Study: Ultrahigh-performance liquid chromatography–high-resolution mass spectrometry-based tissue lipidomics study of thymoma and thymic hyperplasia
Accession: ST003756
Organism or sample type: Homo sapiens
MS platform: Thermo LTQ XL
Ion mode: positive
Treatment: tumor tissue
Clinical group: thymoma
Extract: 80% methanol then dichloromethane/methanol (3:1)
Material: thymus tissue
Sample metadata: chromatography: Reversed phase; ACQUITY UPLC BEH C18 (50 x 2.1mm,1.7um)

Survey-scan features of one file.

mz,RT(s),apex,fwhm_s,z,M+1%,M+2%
1007.605,57,2.3e4,8,-,-,-
311.305,57,1.3e4,5,-,-,-
132.582,57,1.0e4,5,-,-,-
198.691,57,8.2e3,14,-,-,-
1142.269,57,8.1e3,12,-,-,-
1051.668,58,9.8e4,5,1,62,15
518.321,58,9.0e4,7,1,21,-
124.086,58,3.5e4,6,-,-,-
523.374,58,2.6e4,8,-,-,-
478.323,58,2.4e4,8,-,-,-
130.590,58,1.8e4,7,-,-,-
566.300,58,1.5e4,8,-,-,-
124.337,58,1.2e4,5,-,-,-
497.625,58,1.2e4,5,-,-,-
198.687,58,1.0e4,12,-,-,-
570.455,58,9.8e3,6,-,-,-
127.276,58,9.1e3,4,-,-,-
496.312,59,8.5e4,6,1,37,-
496.373,59,6.7e4,7,-,-,-
1043.699,59,6.3e4,5,1,56,-
496.306,59,6.2e4,7,1,34,-
196.801,59,4.0e4,4,-,-,-
504.338,59,3.1e4,7,1,34,-
424.362,59,3.1e4,5,-,-,-
983.607,59,3.1e4,4,1,51,-
496.404,59,2.7e4,6,-,-,-
949.621,59,1.9e4,5,-,-,-
483.314,59,1.9e4,5,-,-,-
523.335,59,1.5e4,4,-,-,-
965.788,59,1.1e4,5,-,-,-
600.283,59,9.7e3,4,-,-,-
512.308,59,9.1e3,10,-,-,-
315.362,59,8.5e3,5,-,-,-
592.317,59,7.9e3,8,-,-,-
522.336,60,6.1e4,7,1,26,-
534.449,60,5.4e4,5,1,39,-
522.376,60,5.0e4,7,1,27,-
981.591,60,3.4e4,8,1,52,-
352.295,60,2.4e4,6,-,-,-
550.269,60,2.1e4,6,-,-,-
933.591,60,1.9e4,5,-,-,-
478.329,60,1.5e4,10,-,-,-
120.078,60,1.4e4,6,-,-,-
496.206,60,1.3e4,5,-,-,-
598.383,60,1.3e4,5,-,-,-
1035.632,60,1.1e4,5,-,-,-
526.429,60,9.7e3,10,-,-,-
409.341,61,6.0e4,5,1,24,-
556.337,61,4.5e4,5,1,26,-
282.279,61,3.4e4,7,-,-,-
380.336,61,2.8e4,5,-,-,-
128.070,61,2.0e4,6,-,-,-
518.262,61,1.6e4,7,-,-,-
482.403,61,1.5e4,5,-,-,-
312.362,61,8.9e3,6,-,-,-
369.310,62,7.0e4,5,1,15,-
402.393,62,3.7e4,5,-,-,-
336.310,62,2.7e4,5,-,-,-
423.320,62,2.7e4,5,-,-,-
438.378,62,2.1e4,6,-,-,-
985.622,62,1.6e4,5,-,-,-
254.248,62,1.4e4,6,-,-,-
533.501,62,1.2e4,4,-,-,-
480.350,62,1.0e4,6,-,-,-
512.369,62,9.3e3,7,-,-,-
480.340,63,8.2e4,6,1,17,-
384.346,63,2.9e4,13,-,-,-
292.284,63,1.3e4,5,-,-,-
678.453,63,1.3e4,6,3,96,-
693.129,63,1.0e4,5,3,106,-
574.384,64,5.0e4,7,1,25,-
302.245,64,4.2e4,5,-,-,-
394.351,64,1.4e4,7,-,-,-
318.218,64,1.3e4,5,-,-,-
650.436,64,1.2e4,9,-,-,-
263.237,64,1.1e4,7,-,-,-
456.288,64,1.0e4,6,-,-,-
488.393,64,9.5e3,7,-,-,-
618.359,65,5.2e4,6,1,24,-
601.332,65,4.9e4,6,1,23,-
583.321,65,3.2e4,5,1,19,-
964.638,65,1.5e4,9,2,128,-
663.779,65,1.1e4,8,3,144,-
716.549,65,9.0e3,6,-,-,-
325.321,66,3.3e4,6,1,15,-
314.341,66,3.0e4,5,1,19,-
942.624,66,2.9e4,7,2,120,-
350.325,66,1.5e4,6,-,-,-
649.102,66,1.5e4,7,3,120,-
585.268,66,1.3e4,6,1,41,-
672.523,66,1.2e4,5,-,-,-
518.367,66,1.1e4,5,-,-,-
986.649,66,1.0e4,9,2,117,-
370.367,66,9.1e3,5,-,-,-
438.297,66,8.5e4,6,1,13,-
920.612,66,5.1e4,5,2,92,-
600.400,66,3.4e4,7,1,23,-
634.428,66,1.8e4,7,3,90,-
536.368,66,1.3e4,8,-,-,-
582.204,66,1.2e4,8,1,46,-
